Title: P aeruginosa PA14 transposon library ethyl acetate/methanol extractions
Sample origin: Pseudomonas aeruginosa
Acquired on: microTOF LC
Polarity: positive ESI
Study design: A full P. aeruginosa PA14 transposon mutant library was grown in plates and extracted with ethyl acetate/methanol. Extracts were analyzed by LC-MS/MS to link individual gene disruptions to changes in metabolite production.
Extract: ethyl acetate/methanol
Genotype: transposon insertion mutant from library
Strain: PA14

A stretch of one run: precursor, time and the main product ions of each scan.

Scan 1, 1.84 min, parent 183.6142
{"mass_to_charge": [66.034, 68.054, 83.058, 86.093, 87.099, 93.045, 95.060, 110.072, 111.074, 116.069, 120.065, 132.085, 149.105], "ab": [8, 10, 39, 23, 6, 21, 17, 100, 19, 6, 8, 7, 6]}

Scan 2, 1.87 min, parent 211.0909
{"mass_to_charge": [83.060, 140.053, 141.054, 168.068, 169.072, 181.076, 182.084, 183.094, 184.094, 194.078, 196.062, 197.067], "ab": [2, 3, 2, 100, 19, 4, 6, 40, 9, 2, 44, 6]}

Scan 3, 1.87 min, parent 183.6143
{"mass_to_charge": [70.066, 81.047, 83.057, 86.095, 93.044, 110.071, 111.071, 116.076, 133.047, 156.078], "ab": [7, 25, 19, 6, 33, 100, 15, 6, 14, 5]}

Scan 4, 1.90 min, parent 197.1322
{"mass_to_charge": [73.086, 84.028, 98.061, 100.071, 108.074, 110.068, 112.025, 120.079, 121.080, 124.114, 126.046, 135.054, 136.056, 137.110, 141.141, 149.059, 153.068, 153.142, 154.073, 169.135, 170.136, 180.101], "ab": [13, 11, 41, 13, 13, 20, 24, 13, 9, 22, 21, 9, 10, 14, 21, 12, 45, 20, 100, 40, 21, 5]}

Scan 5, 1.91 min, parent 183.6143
{"mass_to_charge": [70.062, 81.051, 83.062, 86.095, 93.041, 110.072, 111.070, 156.081, 160.088], "ab": [6, 6, 11, 5, 18, 100, 5, 6, 8]}

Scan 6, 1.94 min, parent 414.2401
{"mass_to_charge": [70.063, 86.098, 101.075, 116.076, 130.052, 143.118, 147.077, 148.084, 171.138, 185.162, 198.126, 199.114, 213.124, 214.126, 215.138, 227.104, 228.108, 244.130, 245.136, 246.127, 254.164, 266.110], "ab": [10, 6, 6, 7, 18, 22, 49, 7, 4, 3, 2, 3, 31, 6, 2, 24, 4, 100, 10, 2, 2, 2]}

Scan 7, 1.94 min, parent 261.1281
{"mass_to_charge": [72.081, 84.045, 91.055, 98.061, 107.048, 113.076, 114.078, 117.074, 118.066, 119.048, 120.055, 122.057, 133.054, 136.076, 147.035, 154.075, 155.079, 159.088, 161.033, 188.105, 233.128, 244.108], "ab": [7, 9, 8, 31, 82, 12, 10, 9, 15, 20, 11, 13, 9, 100, 8, 40, 22, 14, 10, 11, 9, 10]}

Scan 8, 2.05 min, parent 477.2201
{"mass_to_charge": [150.054, 151.061, 155.079, 157.098, 167.088, 168.066, 183.146, 185.089, 188.035, 214.054, 215.050, 217.118, 229.154, 230.156, 235.070, 237.120, 249.091, 250.095, 281.079, 312.180, 378.126, 413.240], "ab": [10, 27, 7, 15, 6, 21, 5, 5, 6, 16, 6, 6, 100, 17, 6, 15, 15, 5, 5, 5, 24, 8]}

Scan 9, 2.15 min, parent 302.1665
{"mass_to_charge": [70.063, 84.044, 84.086, 97.072, 98.062, 130.051, 136.078, 137.073, 147.074, 153.141, 163.078, 164.076, 169.135, 187.119, 197.129, 227.108, 228.115, 233.131, 244.124, 245.131, 261.130, 283.135], "ab": [45, 36, 10, 10, 11, 33, 80, 25, 36, 9, 11, 12, 100, 11, 84, 22, 23, 72, 46, 19, 21, 9]}

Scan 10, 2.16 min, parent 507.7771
{"mass_to_charge": [110.072, 155.093, 191.086, 195.113, 208.108, 209.093, 213.124, 217.117, 235.124, 237.120, 245.121, 266.125, 300.148, 314.174, 315.164, 318.157, 345.170, 346.152, 363.176, 473.220, 474.210, 491.234], "ab": [33, 28, 18, 11, 14, 13, 20, 100, 22, 14, 11, 44, 18, 36, 16, 11, 26, 26, 46, 12, 21, 18]}

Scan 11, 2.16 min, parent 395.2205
{"mass_to_charge": [70.065, 110.072, 123.059, 155.093, 183.154, 187.101, 209.099, 217.118, 218.120, 221.101, 235.116, 248.111, 249.101, 250.106, 264.055, 266.123, 267.127, 269.113, 339.204, 345.170, 363.193, 384.696], "ab": [10, 100, 9, 39, 9, 10, 13, 33, 16, 33, 12, 12, 24, 14, 11, 55, 17, 10, 19, 14, 18, 11]}

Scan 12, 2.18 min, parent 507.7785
{"mass_to_charge": [110.071, 155.097, 191.083, 199.111, 209.094, 217.119, 218.125, 235.123, 237.115, 266.126, 300.143, 314.172, 315.175, 339.206, 345.168, 346.155, 363.178, 446.212, 473.225, 474.213, 475.212, 491.235], "ab": [34, 17, 16, 9, 12, 100, 8, 14, 10, 30, 11, 66, 11, 10, 29, 16, 31, 10, 16, 25, 15, 14]}

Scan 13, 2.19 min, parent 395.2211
{"mass_to_charge": [70.065, 84.080, 86.094, 110.072, 155.092, 166.066, 187.110, 199.120, 217.116, 221.111, 226.121, 235.118, 249.096, 250.107, 266.127, 314.172, 327.146, 328.130, 334.194, 345.166, 346.157, 363.175], "ab": [40, 15, 14, 100, 76, 12, 14, 13, 82, 12, 18, 11, 70, 12, 98, 12, 16, 17, 12, 15, 16, 25]}

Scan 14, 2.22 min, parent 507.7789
{"mass_to_charge": [110.073, 155.094, 191.082, 208.111, 209.095, 217.120, 218.124, 235.122, 237.117, 246.121, 266.125, 314.174, 315.176, 327.160, 328.186, 345.169, 346.153, 363.176, 446.218, 473.223, 474.214, 475.215], "ab": [27, 22, 19, 14, 9, 100, 10, 12, 16, 12, 34, 52, 9, 13, 19, 20, 20, 22, 11, 13, 26, 10]}

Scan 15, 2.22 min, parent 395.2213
{"mass_to_charge": [70.066, 110.073, 111.074, 155.092, 185.101, 211.147, 217.124, 218.133, 235.121, 248.113, 249.095, 266.127, 267.137, 268.135, 286.125, 296.153, 300.143, 311.202, 314.171, 339.208, 345.168, 363.175], "ab": [13, 77, 15, 69, 14, 16, 31, 17, 12, 12, 34, 100, 12, 19, 17, 17, 17, 14, 14, 16, 22, 14]}

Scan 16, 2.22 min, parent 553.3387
{"mass_to_charge": [130.049, 147.078, 169.133, 183.151, 184.156, 197.129, 211.145, 212.148, 227.107, 229.158, 230.151, 244.131, 245.132, 310.217, 326.194, 327.169, 343.198, 407.267, 440.247], "ab": [3, 11, 4, 17, 3, 6, 32, 5, 6, 4, 2, 100, 22, 4, 2, 3, 5, 3, 5]}

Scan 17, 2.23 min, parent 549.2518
{"mass_to_charge": [70.066, 84.081, 86.097, 102.058, 118.083, 147.078, 183.142, 211.143, 213.126, 226.081, 229.151, 235.117, 244.128, 264.200, 291.095, 306.107, 309.114, 336.200, 338.656, 344.132, 409.216, 451.192], "ab": [12, 7, 7, 8, 6, 15, 10, 22, 9, 7, 16, 8, 100, 6, 7, 7, 9, 7, 6, 6, 7, 7]}

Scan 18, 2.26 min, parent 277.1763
{"mass_to_charge": [70.064, 72.081, 84.044, 86.096, 91.052, 98.065, 126.054, 130.053, 147.077, 151.094, 167.080, 169.134, 179.123, 183.149, 194.120, 197.132, 211.141, 212.144, 227.099, 244.125, 245.128, 264.203], "ab": [39, 9, 21, 38, 7, 9, 6, 17, 28, 7, 7, 44, 9, 100, 7, 11, 49, 9, 8, 37, 9, 12]}

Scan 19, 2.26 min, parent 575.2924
{"mass_to_charge": [120.081, 136.079, 147.073, 211.149, 216.098, 217.135, 218.134, 226.121, 244.126, 245.128, 246.127, 304.201, 314.148, 331.162, 350.204, 401.251, 428.215, 429.218, 447.258, 448.260, 530.294, 558.297], "ab": [27, 11, 14, 20, 15, 78, 13, 31, 17, 48, 19, 17, 13, 82, 15, 12, 100, 46, 50, 12, 15, 18]}

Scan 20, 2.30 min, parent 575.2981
{"mass_to_charge": [70.067, 98.060, 120.081, 183.146, 195.115, 201.132, 216.102, 217.132, 218.139, 223.155, 226.121, 227.120, 229.150, 234.110, 245.129, 246.133, 314.139, 323.175, 331.162, 428.212, 429.223, 430.215], "ab": [22, 10, 24, 11, 9, 10, 24, 100, 17, 12, 44, 12, 20, 23, 75, 14, 17, 26, 56, 97, 23, 9]}

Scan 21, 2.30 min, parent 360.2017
{"mass_to_charge": [70.065, 112.073, 114.059, 125.068, 150.025, 153.101, 155.127, 167.082, 183.146, 185.110, 197.074, 198.068, 198.135, 201.117, 202.103, 216.116, 219.144, 229.154, 230.157, 247.111, 263.138, 284.026], "ab": [8, 7, 6, 8, 7, 7, 7, 7, 17, 9, 6, 7, 6, 12, 7, 7, 6, 100, 15, 9, 9, 9]}

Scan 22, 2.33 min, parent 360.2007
{"mass_to_charge": [70.066, 71.068, 84.075, 116.076, 120.086, 132.100, 158.113, 173.109, 183.147, 208.077, 217.133, 225.100, 229.157, 230.157, 231.140, 247.107, 255.060, 263.140, 264.138, 294.198, 312.198, 328.146], "ab": [22, 5, 5, 6, 5, 4, 4, 4, 4, 4, 19, 4, 100, 6, 4, 4, 4, 9, 9, 5, 5, 4]}

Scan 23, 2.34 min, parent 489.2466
{"mass_to_charge": [70.061, 116.067, 120.081, 147.074, 166.092, 167.115, 183.152, 199.092, 211.147, 217.134, 218.141, 227.104, 233.127, 244.132, 245.120, 246.122, 263.141, 268.193, 279.141, 328.169, 341.184, 342.216], "ab": [11, 11, 17, 14, 11, 8, 8, 9, 9, 70, 13, 25, 7, 84, 50, 11, 11, 8, 20, 7, 100, 9]}

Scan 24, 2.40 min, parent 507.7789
{"mass_to_charge": [110.072, 191.075, 199.101, 217.119, 218.097, 227.125, 237.119, 246.124, 255.116, 266.124, 267.126, 314.170, 326.151, 327.153, 328.182, 346.147, 363.179, 364.184, 392.164, 474.207, 476.264, 491.232], "ab": [21, 14, 11, 100, 15, 13, 22, 15, 11, 26, 13, 33, 12, 12, 36, 25, 41, 11, 13, 27, 22, 12]}

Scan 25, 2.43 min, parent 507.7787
{"mass_to_charge": [110.072, 155.094, 181.102, 191.082, 195.110, 208.113, 217.119, 223.116, 235.119, 237.122, 254.130, 263.139, 266.128, 295.143, 314.167, 327.156, 345.168, 346.165, 363.178, 443.224, 474.213, 475.205], "ab": [23, 11, 32, 14, 13, 12, 100, 10, 11, 12, 14, 11, 21, 11, 43, 11, 15, 22, 34, 13, 15, 11]}

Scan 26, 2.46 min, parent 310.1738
{"mass_to_charge": [70.064, 84.083, 104.052, 115.055, 120.081, 130.083, 146.062, 147.113, 153.104, 158.094, 164.088, 175.110, 183.146, 217.135, 218.131, 219.134, 226.155, 228.144, 244.166, 245.164, 246.139, 300.171], "ab": [17, 13, 18, 6, 39, 9, 7, 53, 7, 11, 8, 6, 6, 31, 9, 7, 33, 6, 100, 11, 6, 21]}

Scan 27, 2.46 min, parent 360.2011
{"mass_to_charge": [86.095, 104.055, 115.007, 120.085, 155.023, 170.061, 183.077, 183.152, 187.118, 192.041, 208.086, 213.129, 214.124, 217.025, 217.133, 221.089, 229.155, 230.159, 249.088, 294.180, 304.157, 337.120], "ab": [15, 11, 6, 10, 5, 5, 5, 6, 9, 6, 6, 17, 6, 5, 17, 8, 100, 18, 6, 6, 5, 6]}

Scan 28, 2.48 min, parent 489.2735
{"mass_to_charge": [70.064, 86.097, 116.068, 120.079, 136.077, 168.155, 183.149, 184.160, 211.144, 212.150, 233.131, 234.133, 245.125, 253.129, 261.125, 262.115, 279.134, 341.184, 374.198, 375.200, 376.182, 377.182], "ab": [23, 7, 9, 10, 42, 8, 100, 10, 89, 15, 84, 17, 22, 7, 70, 10, 47, 17, 11, 11, 23, 7]}

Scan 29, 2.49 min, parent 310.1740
{"mass_to_charge": [70.064, 84.079, 102.109, 104.053, 105.054, 115.089, 120.082, 129.103, 130.084, 147.112, 148.118, 153.100, 181.130, 203.124, 210.133, 217.134, 218.139, 226.157, 227.138, 244.167, 245.154, 300.175], "ab": [12, 15, 5, 18, 7, 10, 20, 14, 24, 46, 10, 8, 12, 5, 5, 46, 6, 13, 7, 100, 9, 10]}

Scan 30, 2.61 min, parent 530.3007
{"mass_to_charge": [120.079, 126.125, 155.078, 170.061, 181.112, 182.112, 201.121, 217.134, 229.156, 230.156, 245.131, 246.130, 286.176, 297.128, 303.150, 311.212, 345.682, 383.228, 408.287, 414.259, 440.250, 526.284], "ab": [19, 7, 28, 6, 7, 6, 5, 19, 100, 23, 16, 11, 18, 6, 7, 6, 6, 17, 7, 7, 6, 6]}
